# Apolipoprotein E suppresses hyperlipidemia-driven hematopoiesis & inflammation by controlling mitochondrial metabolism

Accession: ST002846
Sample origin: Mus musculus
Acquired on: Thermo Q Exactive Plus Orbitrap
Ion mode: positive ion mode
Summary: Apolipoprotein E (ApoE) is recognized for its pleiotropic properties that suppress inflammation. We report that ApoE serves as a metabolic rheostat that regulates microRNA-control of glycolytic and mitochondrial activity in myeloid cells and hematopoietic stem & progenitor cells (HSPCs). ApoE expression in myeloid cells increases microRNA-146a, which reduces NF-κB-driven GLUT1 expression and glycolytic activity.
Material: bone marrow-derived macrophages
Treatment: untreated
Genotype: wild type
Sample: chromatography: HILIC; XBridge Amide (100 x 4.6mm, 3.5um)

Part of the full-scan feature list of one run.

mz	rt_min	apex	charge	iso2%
79.029	1.86	6.1e5	-	-
425.136	1.89	5.0e4	-	-
372.347	1.97	5.5e4	-	-
83.063	2.00	1.3e5	-	-
358.368	2.00	6.1e4	-	-
246.784	2.00	6.0e4	-	-
244.787	2.03	6.1e4	-	-
330.336	2.06	5.5e4	-	-
274.274	2.09	9.6e4	-	-
304.061	2.17	6.3e4	-	-
294.074	2.17	5.3e4	-	-
210.053	2.23	1.5e5	1	-
194.079	2.23	1.0e5	-	-
170.854	2.23	6.9e4	-	-
245.115	2.23	6.8e4	-	-
246.243	2.23	5.3e4	-	-
230.810	2.23	5.1e4	-	-
186.828	2.23	4.7e4	-	-
267.006	2.26	1.6e5	-	-
282.980	2.26	8.4e4	-	-
315.087	2.26	7.8e4	-	-
228.813	2.26	4.9e4	-	-
331.061	2.29	1.8e5	1	-
251.032	2.29	6.7e4	-	-
314.342	2.32	9.5e4	-	-
286.310	2.32	9.3e4	-	-
84.057	2.35	1.2e5	-	-
230.248	2.35	1.2e5	-	-
432.280	2.35	8.4e4	-	-
274.238	2.35	8.0e4	-	-
241.118	2.35	5.9e4	-	-
497.236	2.35	5.9e4	-	-
428.140	2.35	5.3e4	-	-
238.048	2.35	4.9e4	-	-
146.019	2.37	5.3e5	-	-
281.090	2.37	5.1e5	1	6
81.988	2.37	4.7e5	-	-
278.955	2.37	1.7e5	-	-
365.157	2.37	1.6e5	1	-
409.183	2.37	1.4e5	-	-
388.254	2.37	1.2e5	-	-
344.228	2.37	1.1e5	-	-
349.183	2.37	1.0e5	-	-
453.209	2.37	9.8e4	-	-
133.076	2.37	6.5e4	-	-
220.941	2.37	6.4e4	-	-
393.209	2.37	6.4e4	-	-
260.160	2.37	6.2e4	-	-
476.306	2.37	4.9e4	-	-
199.001	2.40	1.0e6	-	-
222.005	2.40	5.8e5	-	-
261.131	2.40	2.5e5	-	-
262.978	2.40	1.7e5	1	-
305.157	2.40	1.7e5	1	-
247.004	2.40	1.6e5	1	15
321.131	2.40	1.2e5	-	-
300.202	2.40	1.0e5	-	-
239.978	2.40	8.5e4	-	-
294.929	2.40	8.3e4	-	-
323.040	2.40	7.9e4	-	-
256.176	2.40	7.3e4	-	-
360.957	2.40	6.9e4	-	-
392.246	2.40	6.6e4	-	-
307.062	2.40	5.6e4	-	-
386.124	2.40	4.8e4	-	-
101.071	2.43	1.1e6	-	-
222.055	2.43	1.0e6	1	-
277.105	2.43	1.5e5	-	-
129.139	2.43	9.5e4	-	-
207.078	2.43	8.5e4	-	-
239.149	2.43	6.3e4	-	-
246.206	2.46	2.9e5	-	-
224.088	2.46	2.0e5	-	-
294.173	2.46	6.7e4	-	-
200.997	2.49	3.7e5	-	-
233.079	2.49	1.1e5	-	-
153.063	2.49	6.7e4	-	-
288.087	2.49	5.4e4	-	-
101.071	2.52	1.1e6	-	-
217.105	2.52	3.4e5	1	-
102.055	2.52	6.7e4	-	-
344.982	2.52	5.7e4	-	-
264.976	2.52	5.1e4	-	-
268.998	2.55	7.2e4	-	-
202.969	2.58	4.9e5	1	8
186.995	2.58	3.5e5	-	-
234.917	2.58	1.1e5	-	-
284.972	2.58	9.9e4	-	-
300.946	2.58	8.7e4	-	-
90.055	2.63	1.2e6	-	-
224.095	2.63	5.6e4	-	-
83.063	2.75	1.2e5	-	-
81.048	2.75	5.2e4	-	-
492.324	2.81	6.6e5	1	-
475.297	2.81	1.1e5	-	-
871.178	2.83	1.9e5	1	81
891.276	2.83	1.6e5	1	70
817.257	2.83	1.3e5	1	-
65.019	2.83	8.0e4	-	-
127.073	2.83	6.8e4	-	-
672.342	2.86	2.8e5	-	-
723.142	2.86	2.8e5	1	60
797.160	2.86	2.7e5	1	57
891.353	2.86	1.7e5	1	-
240.028	2.86	9.0e4	-	-
781.187	2.86	6.7e4	-	-
776.231	2.89	1.3e6	1	54
869.370	2.89	1.2e6	1	18
885.367	2.89	8.3e5	-	-
850.249	2.89	7.7e5	1	65
684.202	2.89	3.8e5	1	34
701.409	2.89	2.7e5	-	-
758.220	2.89	2.3e5	1	-
685.434	2.89	1.1e5	-	-
633.149	2.89	8.6e4	-	-
83.064	2.89	7.2e4	-	-
675.260	2.92	1.1e6	1	17
663.453	2.92	8.8e5	1	13
575.105	2.92	4.4e5	1	35
649.124	2.92	4.0e5	1	40
659.286	2.92	3.6e5	1	-
686.356	2.92	2.9e5	-	-
869.530	2.92	2.5e5	-	-
851.519	2.92	2.2e5	-	-
867.515	2.92	2.0e5	-	-
444.299	2.92	1.9e5	-	-
843.513	2.92	1.8e5	-	-
488.394	2.92	1.7e5	-	-
849.506	2.92	1.6e5	-	-
647.458	2.92	1.5e5	-	-
727.383	2.92	1.1e5	-	-
832.240	2.92	1.1e5	-	-
429.240	2.95	9.7e5	-	-
814.557	2.95	8.7e5	1	-
836.542	2.95	8.1e5	1	-
385.274	2.95	5.8e5	1	-
413.266	2.95	4.7e5	1	-
387.290	2.95	3.7e5	-	-
72.701	2.95	3.5e5	-	-
463.131	2.95	3.1e5	-	-
371.101	2.95	2.9e5	-	-
638.337	2.95	2.7e5	-	-
361.274	2.95	2.6e5	-	-
488.325	2.95	2.2e5	-	-
621.309	2.95	2.1e5	-	-
858.526	2.95	2.1e5	-	-
547.458	2.95	2.0e5	-	-
502.341	2.95	2.0e5	-	-
537.536	2.95	1.7e5	-	-
223.063	2.95	1.6e5	-	-
419.316	2.95	1.3e5	-	-
430.283	2.95	1.2e5	-	-
389.305	2.95	8.5e4	-	-
402.321	2.98	9.0e5	-	-
480.157	2.98	6.8e5	1	-
420.332	2.98	6.0e5	1	-
443.219	2.98	5.5e5	-	-
450.322	2.98	2.5e5	-	-
423.251	2.98	2.1e5	-	-
441.261	2.98	2.1e5	-	-
532.351	2.98	1.9e5	-	-
416.267	2.98	1.7e5	-	-
501.087	2.98	1.3e5	-	-
412.378	2.98	1.3e5	-	-
424.306	3.00	9.3e5	1	-
127.112	3.00	8.0e5	-	-
407.279	3.00	7.8e5	-	-
358.295	3.00	7.0e5	-	-
356.316	3.00	6.6e5	-	-
394.260	3.00	6.4e5	-	-
404.337	3.00	5.5e5	-	-
460.293	3.00	3.3e5	-	-
452.337	3.00	3.0e5	-	-
389.269	3.00	3.0e5	-	-
425.266	3.00	2.7e5	-	-
308.144	3.00	2.7e5	-	-
670.327	3.00	2.7e5	-	-
429.261	3.00	2.4e5	-	-
474.309	3.00	2.3e5	-	-
377.232	3.00	2.1e5	-	-
371.316	3.00	2.0e5	-	-
417.301	3.00	1.8e5	-	-
279.159	3.00	1.7e5	-	-
190.050	3.00	1.7e5	-	-
388.342	3.00	1.6e5	-	-
343.154	3.03	1.3e6	-	-
314.269	3.03	1.2e6	-	-
323.294	3.03	1.1e6	-	-
163.075	3.03	9.6e5	-	-
386.327	3.03	9.5e5	-	-
381.110	3.03	8.2e5	-	-
209.177	3.03	7.7e5	-	-
297.242	3.03	7.1e5	-	-
796.483	3.03	6.4e5	-	-
342.300	3.03	5.9e5	-	-
173.133	3.03	5.6e5	-	-
344.280	3.03	5.5e5	-	-
365.136	3.03	5.5e5	-	-
349.201	3.03	5.4e5	-	-
208.170	3.03	4.7e5	-	-
191.143	3.03	4.6e5	-	-
169.159	3.03	4.6e5	-	-
387.311	3.03	4.5e5	-	-
387.157	3.03	4.4e5	-	-
399.223	3.03	4.3e5	-	-
328.285	3.03	4.1e5	-	-
812.542	3.03	3.9e5	-	-
419.282	3.03	3.2e5	-	-
440.409	3.03	3.1e5	-	-
163.148	3.03	3.1e5	-	-
436.270	3.03	2.9e5	-	-
369.352	3.03	2.9e5	-	-
343.284	3.03	2.6e5	-	-
183.138	3.03	2.5e5	-	-
396.275	3.03	2.2e5	-	-
155.143	3.03	2.2e5	-	-
341.305	3.03	2.2e5	-	-
402.098	3.03	2.2e5	-	-
399.287	3.03	2.0e5	-	-
329.154	3.03	1.9e5	-	-
300.253	3.06	1.2e6	-	-
364.342	3.06	1.1e6	-	-
393.265	3.06	1.1e6	-	-
409.281	3.06	8.8e5	-	-
368.243	3.06	7.7e5	-	-
283.227	3.06	7.6e5	-	-
354.337	3.06	7.5e5	-	-
408.308	3.06	7.1e5	-	-
351.217	3.06	7.1e5	-	-
316.248	3.06	6.1e5	-	-
354.285	3.06	6.1e5	-	-
413.230	3.06	5.9e5	-	-
355.224	3.06	5.9e5	-	-
438.285	3.06	5.7e5	-	-
422.384	3.06	4.7e5	-	-
149.023	3.06	4.5e5	-	-
392.255	3.06	4.5e5	-	-
430.243	3.06	4.5e5	-	-
443.277	3.06	4.1e5	-	-
336.326	3.06	3.8e5	-	-
311.258	3.06	3.4e5	-	-
113.096	3.06	3.4e5	-	-
418.316	3.06	3.2e5	-	-
378.358	3.06	3.1e5	-	-
346.332	3.06	3.0e5	-	-
358.258	3.06	3.0e5	-	-
299.162	3.06	3.0e5	-	-
373.199	3.06	2.9e5	-	-
325.216	3.06	2.8e5	-	-
370.295	3.06	2.8e5	-	-
333.206	3.06	2.7e5	-	-
360.311	3.06	2.5e5	-	-
352.269	3.06	2.5e5	-	-
408.237	3.06	2.4e5	-	-
459.214	3.06	2.4e5	-	-
388.305	3.06	1.8e5	-	-
404.300	3.06	1.6e5	-	-
408.368	3.08	1.2e6	1	-
751.510	3.08	1.1e6	-	-
415.282	3.08	9.2e5	-	-
328.248	3.08	8.2e5	-	-
399.308	3.08	7.6e5	-	-
473.324	3.08	7.6e5	-	-
385.293	3.08	7.5e5	-	-
457.350	3.08	7.2e5	1	-
307.167	3.08	7.2e5	-	-
510.436	3.08	6.3e5	-	-
293.151	3.08	6.2e5	-	-
371.256	3.08	6.0e5	-	-
381.316	3.08	5.9e5	-	-
98.320	3.08	5.6e5	-	-
466.410	3.08	5.5e5	-	-
269.100	3.08	5.4e5	-	-
413.323	3.08	4.5e5	-	-
291.193	3.08	4.5e5	-	-
341.267	3.08	4.4e5	-	-
372.311	3.08	3.7e5	-	-
299.258	3.08	3.7e5	-	-
423.274	3.08	3.6e5	-	-
346.259	3.08	3.4e5	-	-
85.391	3.08	3.4e5	-	-
394.316	3.08	3.4e5	-	-
267.232	3.08	3.4e5	-	-
281.248	3.08	3.2e5	-	-
531.366	3.08	3.1e5	-	-
328.321	3.08	3.1e5	-	-
374.290	3.08	3.1e5	-	-
337.105	3.08	2.9e5	-	-
407.302	3.08	2.6e5	-	-
336.253	3.08	2.5e5	-	-
410.254	3.08	2.4e5	-	-
367.336	3.08	2.3e5	-	-
370.331	3.08	2.3e5	-	-
378.213	3.08	2.2e5	-	-
369.299	3.08	2.2e5	-	-
137.133	3.08	1.5e5	-	-
496.421	3.11	1.2e6	1	-
356.279	3.11	1.2e6	-	-
405.261	3.11	1.2e6	1	-
540.447	3.11	1.1e6	-	-
443.334	3.11	1.0e6	-	-
517.350	3.11	8.2e5	-	-
429.319	3.11	7.8e5	-	-
357.240	3.11	7.8e5	-	-
487.361	3.11	7.6e5	-	-
352.248	3.11	7.3e5	-	-
561.376	3.11	6.8e5	-	-
599.390	3.11	6.5e5	-	-
322.259	3.11	6.5e5	-	-
253.216	3.11	5.8e5	-	-
501.376	3.11	5.4e5	-	-
355.282	3.11	5.2e5	-	-
401.267	3.11	5.1e5	-	-
237.185	3.11	5.0e5	-	-
314.232	3.11	4.9e5	-	-
382.222	3.11	4.0e5	-	-
333.300	3.11	4.0e5	-	-
554.462	3.11	3.8e5	-	-
348.310	3.11	3.8e5	-	-
324.254	3.11	3.3e5	-	-
185.154	3.11	3.0e5	-	-
376.234	3.11	3.0e5	-	-
335.221	3.11	3.0e5	-	-
357.204	3.11	2.8e5	-	-
361.235	3.11	2.8e5	-	-
598.488	3.11	2.8e5	-	-
366.321	3.14	1.3e6	-	-
382.316	3.14	1.1e6	-	-
584.473	3.14	9.3e5	-	-
445.293	3.14	8.9e5	-	-
295.154	3.14	8.4e5	-	-
334.295	3.14	8.4e5	-	-
605.402	3.14	7.8e5	-	-
227.164	3.14	7.7e5	-	-
294.155	3.14	7.3e5	-	-
473.345	3.14	6.5e5	-	-
329.209	3.14	6.3e5	-	-
431.277	3.14	6.3e5	-	-
333.110	3.14	6.2e5	-	-
312.180	3.14	6.0e5	-	-
277.143	3.14	5.9e5	-	-
319.284	3.14	5.5e5	-	-
517.371	3.14	5.2e5	-	-
271.227	3.14	5.2e5	-	-
415.303	3.14	5.1e5	-	-
317.136	3.14	5.0e5	-	-
296.258	3.14	3.8e5	-	-
373.235	3.14	3.7e5	-	-
283.190	3.14	3.5e5	-	-
223.169	3.14	3.4e5	-	-
546.401	3.14	3.4e5	-	-
371.278	3.14	2.9e5	-	-
357.262	3.14	2.8e5	-	-
360.238	3.14	2.6e5	-	-
297.205	3.14	2.6e5	-	-
337.235	3.14	2.5e5	-	-
364.306	3.14	2.4e5	-	-
321.147	3.14	2.4e5	-	-
396.332	3.17	1.3e6	-	-
591.387	3.17	1.1e6	-	-
352.306	3.17	9.8e5	-	-
286.201	3.17	8.9e5	-	-
475.303	3.17	8.7e5	-	-
628.498	3.17	8.5e5	-	-
294.264	3.17	7.0e5	-	-
303.253	3.17	6.6e5	-	-
339.289	3.17	6.6e5	-	-
672.525	3.17	6.3e5	-	-
357.300	3.17	5.5e5	-	-
330.264	3.17	5.0e5	-	-
417.262	3.17	5.0e5	-	-
313.236	3.17	4.6e5	-	-
239.201	3.17	4.6e5	-	-
353.209	3.17	4.5e5	-	-
277.128	3.17	4.5e5	-	-
191.179	3.17	4.4e5	-	-
341.209	3.17	4.3e5	-	-
311.220	3.17	4.2e5	-	-
459.328	3.17	4.0e5	-	-
325.235	3.17	3.9e5	-	-
379.282	3.17	3.8e5	-	-
302.196	3.17	3.6e5	-	-
401.287	3.17	3.5e5	-	-
352.161	3.17	3.1e5	-	-
270.243	3.17	2.9e5	-	-
359.183	3.17	2.7e5	-	-
315.192	3.17	2.4e5	-	-
285.243	3.17	2.3e5	-	-
577.372	3.20	1.3e6	-	-
249.206	3.20	1.2e6	-	-
432.238	3.20	1.2e6	-	-
621.398	3.20	1.1e6	-	-
614.483	3.20	1.1e6	1	-
440.358	3.20	1.0e6	-	-
519.330	3.20	1.0e6	-	-
242.211	3.20	9.9e5	-	-
338.254	3.20	9.8e5	-	-
277.201	3.20	9.2e5	-	-
635.412	3.20	9.1e5	1	-
315.157	3.20	9.0e5	-	-
